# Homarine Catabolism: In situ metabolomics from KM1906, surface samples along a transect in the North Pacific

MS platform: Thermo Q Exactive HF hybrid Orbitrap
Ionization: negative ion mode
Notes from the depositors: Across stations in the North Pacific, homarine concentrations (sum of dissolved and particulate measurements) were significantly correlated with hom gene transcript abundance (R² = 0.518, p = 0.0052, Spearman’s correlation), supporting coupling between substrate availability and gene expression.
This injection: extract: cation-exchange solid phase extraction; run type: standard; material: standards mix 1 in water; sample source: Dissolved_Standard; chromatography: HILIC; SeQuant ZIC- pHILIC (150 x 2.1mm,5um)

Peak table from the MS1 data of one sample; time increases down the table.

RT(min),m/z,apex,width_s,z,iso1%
15.77,211.787,5.3e4,10,-,-
15.78,87.008,6.7e4,13,-,-
15.80,192.911,1.5e5,55,-,-
15.80,197.424,5.2e4,7,-,-
15.81,215.083,7.9e4,12,-,-
15.83,256.237,9.0e4,49,-,-
15.86,212.017,1.4e5,51,-,-
15.86,151.039,4.5e4,15,-,-
15.88,134.035,2.9e5,5,-,-
15.88,121.051,2.8e5,5,-,-
15.88,82.029,2.6e5,5,-,-
15.88,118.040,2.6e5,6,-,-
15.88,138.066,2.4e5,8,-,-
15.88,133.051,2.2e5,8,-,-
15.88,150.067,2.1e5,8,-,-
15.88,162.067,2.1e5,8,-,-
15.88,124.051,2.1e5,4,-,-
15.88,171.067,2.1e5,8,-,-
15.88,81.045,2.0e5,11,-,-
15.88,95.024,1.9e5,6,-,-
15.88,108.019,1.8e5,7,-,-
15.88,97.040,1.8e5,8,-,-
15.88,107.024,1.6e5,10,-,-
15.88,86.024,1.6e5,8,-,-
15.88,137.035,1.2e5,8,-,-
15.88,111.019,1.1e5,16,-,-
15.88,96.008,6.7e4,7,-,-
15.89,99.925,1.2e5,76,-,-
15.89,196.903,1.2e5,22,-,-
15.89,103.998,7.4e4,73,-,-
15.91,184.967,1.1e5,47,-,-
15.91,436.858,7.4e4,10,-,-
15.91,129.055,5.5e4,7,-,-
15.92,63.961,5.6e4,7,-,-
15.96,198.954,1.3e5,89,-,-
15.96,227.012,9.5e4,24,-,-
15.96,235.122,7.7e4,11,-,-
15.96,133.013,4.9e4,7,-,-
15.97,183.075,1.2e5,24,-,-
15.97,165.019,5.1e4,11,-,-
15.99,273.884,1.1e5,80,-,-
15.99,61.036,9.3e4,29,-,-
16.02,131.082,2.4e5,28,-,-
16.02,350.861,8.9e4,50,-,-
16.02,143.071,5.4e4,7,-,-
16.02,123.973,5.1e4,14,-,-
16.03,82.040,1.1e5,10,-,-
16.03,200.986,7.5e4,19,-,-
16.03,328.879,6.8e4,17,-,-
16.03,138.910,4.2e4,6,-,-
16.05,289.040,8.7e4,7,-,-
16.05,290.894,8.4e4,34,-,-
16.08,63.961,5.9e4,5,-,-
16.08,181.059,3.9e4,6,-,-
16.09,143.107,2.1e5,121,-,-
16.14,380.863,5.1e4,6,-,-
16.16,165.040,4.5e4,8,-,-
16.17,145.051,2.3e5,10,-,-
16.17,130.040,2.1e5,11,-,-
16.17,163.062,2.1e5,7,-,-
16.17,148.051,2.1e5,9,-,-
16.17,136.051,1.9e5,7,-,-
16.17,134.035,1.8e5,7,-,-
16.17,120.056,1.7e5,9,-,-
16.17,121.051,1.7e5,10,-,-
16.17,131.035,1.7e5,7,-,-
16.17,123.055,1.5e5,9,-,-
16.17,124.051,1.3e5,8,-,-
16.17,90.009,1.1e5,8,-,-
16.17,118.926,1.0e5,44,-,-
16.17,93.008,8.8e4,23,-,-
16.17,121.040,8.1e4,13,-,-
16.17,160.051,5.7e4,6,-,-
16.17,97.040,5.7e4,10,-,-
16.19,235.122,7.4e4,12,-,-
16.19,146.024,6.7e4,7,-,-
16.19,99.019,5.1e4,10,-,-
16.20,283.630,6.4e4,11,-,-
16.22,175.062,8.0e4,21,-,-
16.22,137.035,7.2e4,9,-,-
16.22,96.056,5.0e4,7,-,-
16.23,111.055,7.0e4,14,-,-
16.23,458.840,5.8e4,20,-,-
16.25,61.037,6.5e4,8,-,-
16.25,138.019,6.2e4,32,-,-
16.25,259.023,5.9e4,6,-,-
16.25,150.937,5.1e4,22,-,-
16.25,151.039,4.2e4,6,-,-
16.28,220.936,8.4e4,83,-,-
16.28,420.855,5.7e4,17,-,-
16.28,233.924,5.5e4,10,-,-
16.28,112.985,4.6e4,9,-,-
16.31,246.930,5.3e4,7,-,-
16.31,124.043,3.4e4,7,-,-
16.34,100.039,4.2e4,9,-,-
16.36,392.864,6.5e4,12,-,-
16.38,276.932,1.2e5,31,-,-
16.38,107.049,5.0e4,5,-,-
16.39,184.985,6.2e4,8,-,-
16.39,173.009,5.0e4,17,-,-
16.41,140.965,8.4e4,77,-,-
16.41,178.903,7.5e4,30,-,-
16.41,436.858,5.5e4,10,-,-
16.42,280.904,7.0e4,31,-,-
16.42,63.961,5.8e4,55,-,-
16.44,145.051,2.9e5,11,-,-
16.44,212.240,1.6e5,5,-,-
16.44,107.024,1.2e5,33,-,-
16.44,150.066,1.2e5,21,-,-
16.44,138.066,7.4e4,24,-,-
16.44,137.035,6.9e4,17,-,-
16.44,216.077,5.9e4,8,-,-
16.44,112.985,4.6e4,8,-,-
16.45,148.051,2.0e5,11,-,-
16.45,146.097,7.1e4,5,-,-
16.45,120.971,4.7e4,9,-,-
16.45,142.004,3.8e4,7,-,-
16.47,157.011,8.1e4,41,-,-
16.47,66.009,7.5e4,8,-,-
16.47,292.892,6.6e4,14,-,-
16.49,89.023,7.5e4,9,-,-
16.49,165.019,5.8e4,38,-,-
16.49,99.019,4.9e4,7,-,-
16.50,130.040,2.5e5,11,-,-
16.50,134.035,2.1e5,14,-,-
16.50,122.035,2.1e5,15,-,-
16.50,131.035,2.0e5,9,-,-
16.50,157.051,1.9e5,7,-,-
16.50,123.055,1.6e5,15,-,-
16.50,159.067,1.5e5,13,-,-
16.50,162.067,1.3e5,11,-,-
16.50,147.067,1.2e5,13,-,-
16.50,175.062,1.2e5,11,-,-
16.50,121.040,1.2e5,13,-,-
16.50,93.008,9.4e4,12,-,-
16.50,186.078,9.0e4,9,-,-
16.50,61.036,8.6e4,62,-,-
16.50,149.046,5.5e4,10,-,-
16.52,114.933,1.8e5,107,-,-
16.52,171.139,8.9e4,33,-,-
16.52,93.018,7.7e4,18,-,-
16.53,110.035,8.5e4,14,-,-
16.53,108.019,7.4e4,23,-,-
16.53,196.935,5.9e4,8,-,-
16.53,88.003,4.8e4,8,-,-
16.53,124.020,4.6e4,37,-,-
16.53,335.903,4.5e4,10,-,-
16.55,93.034,2.7e5,188,-,-
16.55,212.132,1.4e5,91,-,-
16.55,129.055,1.0e5,13,-,-
16.55,283.630,6.4e4,7,-,-
16.56,235.122,7.6e4,20,-,-
16.56,150.937,6.9e4,13,-,-
16.56,61.037,6.4e4,6,-,-
16.56,196.910,4.8e4,7,-,-
16.58,184.985,5.5e4,12,-,-
16.60,112.998,6.5e4,11,-,-
16.60,211.272,4.5e4,7,-,-
16.61,124.044,4.8e4,7,-,-
16.63,122.967,2.9e5,166,-,-
16.63,234.932,1.5e5,88,-,-
16.67,227.011,1.1e5,40,-,-
16.67,138.019,8.5e4,10,-,-
16.67,89.023,5.7e4,20,-,-
16.71,414.846,5.6e4,20,-,-
16.71,99.019,4.9e4,35,-,-
16.72,212.235,1.9e5,13,-,-
16.72,118.941,9.6e4,41,-,-
16.72,97.040,6.3e4,14,-,-
16.74,211.912,3.0e5,7,-,-
16.74,95.024,1.1e5,30,-,-
16.74,111.019,7.9e4,14,-,-
16.74,313.931,7.8e4,71,-,-
16.74,328.879,7.5e4,91,-,-
16.75,256.237,8.5e4,66,-,-
16.75,292.892,6.9e4,66,-,-
16.75,237.124,6.8e4,38,-,-
16.75,61.970,5.6e4,7,-,-
16.77,300.904,9.7e4,73,-,-
16.77,215.082,7.2e4,9,-,-
16.77,268.925,4.6e4,6,-,-
16.78,166.957,2.3e5,192,-,-
16.78,246.930,6.2e4,5,-,-
16.78,357.885,4.5e4,6,-,-
16.80,196.936,4.9e4,10,-,-
16.81,61.037,6.7e4,7,-,-
16.83,93.008,5.8e4,4,-,-
16.83,112.985,5.2e4,14,-,-
16.85,61.001,2.8e5,6,-,-
16.85,162.067,6.4e4,7,-,-
16.85,200.986,6.2e4,24,-,-
16.86,96.984,8.2e4,102,-,-
16.86,118.008,3.7e4,10,-,-
16.88,398.874,9.0e4,23,-,-
16.88,420.855,6.8e4,6,-,-
16.88,360.889,5.9e4,11,-,-
16.88,254.919,4.7e4,8,-,-
16.88,88.987,3.6e4,10,-,-
16.89,227.014,9.1e4,10,-,-
16.89,146.024,4.4e4,8,-,-
16.91,233.924,7.9e4,19,-,-
16.91,172.970,5.6e4,9,-,-
16.94,257.925,5.8e4,14,-,-
16.94,392.864,5.3e4,17,-,-
16.96,206.950,5.1e4,8,-,-
16.97,212.133,1.2e5,39,-,-
16.97,246.930,6.7e4,35,-,-
16.99,458.840,4.9e4,9,-,-
17.02,108.019,8.2e4,6,-,-
17.02,114.019,6.6e4,5,-,-
17.02,125.035,5.5e4,8,-,-
17.02,157.086,4.2e4,10,-,-
17.03,145.051,2.4e5,5,-,-
17.03,122.035,1.4e5,5,-,-
17.03,118.040,1.4e5,4,-,-
17.03,124.051,1.0e5,5,-,-
17.03,157.051,1.0e5,5,-,-
17.03,147.067,8.3e4,6,-,-
17.03,186.078,7.2e4,14,-,-
17.03,187.062,7.0e4,5,-,-
17.05,148.051,2.2e5,7,-,-
17.05,136.051,2.1e5,5,-,-
17.05,163.062,2.1e5,8,-,-
17.05,111.055,9.3e4,22,-,-
17.05,90.009,6.5e4,9,-,-
17.05,124.023,4.3e4,17,-,-
17.06,150.937,5.4e4,17,-,-
17.06,100.039,4.7e4,24,-,-
17.08,280.904,5.0e4,16,-,-
17.10,196.935,5.0e4,8,-,-
17.11,77.968,5.3e4,15,-,-
17.13,146.097,7.9e4,12,-,-
17.13,96.987,5.5e4,8,-,-
17.13,78.966,3.4e4,9,-,-
17.14,132.056,2.6e5,5,-,-
17.14,216.921,6.2e4,11,-,-
17.14,360.889,4.8e4,7,-,-
17.16,137.940,5.6e4,26,-,-
17.16,184.986,5.2e4,9,-,-
17.17,436.858,6.4e4,21,-,-
17.19,184.938,4.3e4,7,-,-
17.21,498.831,6.4e4,7,-,-
17.21,87.008,5.8e4,39,-,-
17.21,94.029,5.7e4,12,-,-
17.22,124.051,1.4e5,9,-,-
17.22,262.908,1.3e5,65,-,-
17.22,93.008,9.0e4,20,-,-
17.22,146.072,5.9e4,7,-,-
17.22,71.013,4.8e4,9,-,-
17.22,131.082,3.4e4,7,-,-
17.24,204.913,9.1e4,78,-,-
17.25,134.972,1.9e5,92,-,-
17.25,294.904,1.5e5,52,-,-
17.25,334.897,1.1e5,22,-,-
17.25,227.014,9.0e4,39,-,-
17.25,89.023,7.2e4,41,-,-
17.25,211.067,7.0e4,10,-,-
17.25,112.985,6.9e4,14,-,-
17.28,222.915,2.4e5,88,-,-
17.28,414.846,8.5e4,16,-,-
17.28,420.855,4.7e4,6,-,-
17.30,250.948,7.8e4,28,-,-
17.30,204.088,6.0e4,15,-,-
17.31,392.864,8.2e4,28,-,-
17.31,233.924,7.3e4,7,-,-
17.33,211.912,2.5e5,10,-,-
17.33,93.008,1.1e5,20,-,-
17.33,90.009,9.4e4,33,-,-
17.33,111.019,8.2e4,16,-,-
17.33,61.036,6.5e4,17,-,-
17.35,212.241,1.4e5,11,-,-
17.35,165.019,4.7e4,11,-,-
17.36,156.954,1.4e5,76,-,-
17.38,320.896,1.3e5,22,-,-
17.38,67.029,9.6e4,18,-,-
17.38,150.937,7.7e4,27,-,-
17.38,237.124,6.7e4,24,-,-
17.38,124.047,5.0e4,7,-,-
17.39,69.008,6.3e4,9,-,-
17.39,297.918,3.7e4,7,-,-
17.41,148.051,2.6e5,10,-,-
17.41,120.056,2.0e5,12,-,-
17.41,123.055,1.8e5,11,-,-
17.41,163.062,1.8e5,18,-,-
17.41,131.035,1.8e5,16,-,-
17.41,81.045,1.8e5,20,-,-
17.41,134.035,1.7e5,18,-,-
17.41,121.051,1.7e5,16,-,-
17.41,105.045,1.7e5,16,-,-
17.41,157.051,1.5e5,13,-,-
17.41,186.078,1.0e5,11,-,-
17.41,187.062,9.6e4,15,-,-
17.41,119.024,9.3e4,22,-,-
17.41,174.962,4.7e4,9,-,-
17.42,92.024,2.9e5,11,-,-
17.42,156.943,2.8e5,188,-,-
17.42,107.024,2.0e5,6,-,-
17.42,171.067,1.9e5,18,-,-
17.42,130.040,1.9e5,15,-,-
17.42,150.067,1.9e5,16,-,-
17.42,95.024,1.8e5,14,-,-
17.42,110.035,1.4e5,19,-,-
17.42,159.067,1.4e5,21,-,-
17.42,125.035,1.4e5,14,-,-
17.42,175.062,1.3e5,8,-,-
17.42,162.067,1.3e5,13,-,-
17.42,121.040,1.2e5,9,-,-
17.42,74.993,1.0e5,81,-,-
17.42,177.078,9.7e4,13,-,-
17.42,147.067,9.6e4,27,-,-
17.42,137.035,9.6e4,17,-,-
17.42,96.008,9.3e4,35,-,-
17.42,138.019,8.4e4,51,-,-
17.42,161.046,8.2e4,8,-,-
17.42,164.046,7.2e4,9,-,-
17.42,99.019,7.2e4,17,-,-
17.42,172.062,5.6e4,11,-,-
17.42,113.035,5.3e4,7,-,-
17.44,63.961,6.3e4,11,-,-
17.44,215.083,5.2e4,8,-,-
17.45,314.887,7.3e4,46,-,-
17.47,97.040,1.0e5,26,-,-
17.47,160.051,6.0e4,13,-,-
17.47,135.056,6.0e4,8,-,-
17.49,61.009,5.6e4,8,-,-
17.49,120.971,4.7e4,11,-,-
17.50,180.958,1.1e5,83,-,-
17.52,136.051,2.8e5,25,-,-
17.52,82.029,2.3e5,6,-,-
17.52,138.066,1.4e5,24,-,-
17.52,149.046,8.2e4,20,-,-
17.52,143.071,6.4e4,12,-,-
17.55,61.018,2.2e5,8,-,-
17.55,174.954,1.7e5,44,-,-
17.56,215.083,5.2e4,6,-,-
17.58,118.040,1.6e5,5,-,-
17.58,250.948,8.4e4,20,-,-
17.60,194.940,2.8e5,186,-,-
17.60,155.946,1.2e5,10,-,-
17.60,414.846,7.9e4,10,-,-
17.60,244.906,6.8e4,7,-,-
17.60,114.019,6.6e4,8,-,-
17.61,297.918,6.0e4,15,-,-
17.63,61.002,2.8e5,19,-,-
17.64,173.957,2.8e5,82,-,-
17.64,328.926,1.1e5,35,-,-
17.64,233.924,9.2e4,15,-,-
17.64,235.122,6.1e4,18,-,-
17.64,184.938,5.4e4,7,-,-
17.66,398.873,6.9e4,6,-,-
17.67,144.975,1.6e5,99,-,-
17.69,68.013,2.5e5,5,-,-
17.69,136.051,1.7e5,5,-,-
17.69,108.019,1.1e5,4,-,-
17.69,66.009,1.0e5,7,-,-
17.69,111.019,8.3e4,6,-,-
17.69,61.036,7.0e4,22,-,-
17.70,148.051,2.2e5,4,-,-
17.70,92.024,1.9e5,5,-,-
17.70,134.035,1.9e5,7,-,-
17.70,163.062,1.7e5,7,-,-
17.70,82.040,1.3e5,9,-,-
17.70,157.011,9.4e4,36,-,-
17.70,121.040,8.9e4,12,-,-
17.70,133.051,8.5e4,5,-,-
17.70,138.066,8.4e4,7,-,-
17.70,319.064,6.0e4,7,-,-
17.70,186.078,5.9e4,5,-,-
17.72,117.928,1.5e5,19,-,-
17.72,147.067,7.2e4,4,-,-
17.72,99.019,6.3e4,7,-,-
17.72,206.950,4.9e4,7,-,-
17.73,212.240,7.4e4,6,-,-
17.73,256.237,7.1e4,22,-,-
17.75,235.953,1.6e5,25,-,-
17.80,174.947,9.0e4,21,-,-
17.80,428.962,6.7e4,6,-,-
17.80,350.861,5.9e4,17,-,-
17.81,227.012,1.1e5,80,-,-
17.81,276.848,1.0e5,16,-,-
17.81,93.008,8.9e4,19,-,-
17.81,147.067,8.0e4,4,-,-
17.83,159.067,1.4e5,10,-,-
17.83,95.975,1.2e5,18,-,-
17.83,162.067,8.8e4,17,-,-
17.83,133.040,7.3e4,5,-,-
17.84,192.911,9.1e4,8,-,-
17.86,322.849,2.1e5,18,-,-
17.86,279.847,1.6e5,14,-,-
17.86,189.078,1.6e5,5,-,-
17.86,111.019,1.4e5,6,-,-
17.86,588.701,1.4e5,17,-,-
17.86,171.067,1.4e5,11,-,-
17.86,212.132,1.4e5,60,-,-
17.86,261.862,1.2e5,10,-,-
17.86,298.859,1.2e5,9,-,-
17.86,61.009,8.0e4,7,-,-
17.86,88.987,6.2e4,15,-,-
17.89,87.044,2.4e5,99,-,-
17.89,376.836,1.9e5,6,-,-
